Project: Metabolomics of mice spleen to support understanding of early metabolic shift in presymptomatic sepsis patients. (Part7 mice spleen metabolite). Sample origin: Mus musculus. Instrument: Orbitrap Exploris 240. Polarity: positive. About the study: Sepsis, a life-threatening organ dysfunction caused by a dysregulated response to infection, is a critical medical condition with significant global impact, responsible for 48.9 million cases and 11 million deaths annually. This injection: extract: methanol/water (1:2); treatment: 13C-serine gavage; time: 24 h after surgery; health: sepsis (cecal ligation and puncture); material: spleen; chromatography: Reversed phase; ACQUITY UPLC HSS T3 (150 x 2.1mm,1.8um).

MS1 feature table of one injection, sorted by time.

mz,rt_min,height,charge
761.392,6.85,8.0e5,1
605.520,6.85,7.2e5,-
84.045,6.85,6.0e5,-
605.722,6.85,5.0e5,-
450.296,6.85,4.9e5,-
120.081,6.85,4.7e5,-
945.493,6.85,4.4e5,3
141.091,6.85,4.0e5,-
232.154,6.85,3.6e5,-
123.080,6.85,3.0e5,-
709.623,6.86,2.7e6,2
675.327,6.86,1.7e6,2
500.356,6.86,1.0e6,-
487.259,6.86,9.7e5,2
173.117,6.86,7.7e5,-
359.229,6.86,5.8e5,-
874.225,6.86,5.8e5,-
692.861,6.86,5.6e5,-
567.900,6.86,5.2e5,-
568.100,6.86,4.9e5,-
692.612,6.86,3.7e5,-
744.228,6.86,3.7e5,-
653.365,6.86,3.6e5,-
757.884,6.86,3.3e5,-
873.973,6.86,3.0e5,2
676.835,6.86,2.9e5,2
172.133,6.87,2.9e6,1
342.239,6.87,2.0e6,1
155.107,6.87,1.7e6,-
226.141,6.87,1.6e6,-
652.412,6.87,8.4e5,1
194.115,6.87,6.5e5,-
326.709,6.87,4.9e5,-
109.101,6.87,4.8e5,-
786.853,6.87,3.6e5,-
534.761,6.87,3.6e5,-
711.354,6.87,3.1e5,-
773.657,6.88,2.7e6,2
316.166,6.88,2.3e6,-
619.325,6.88,1.3e6,-
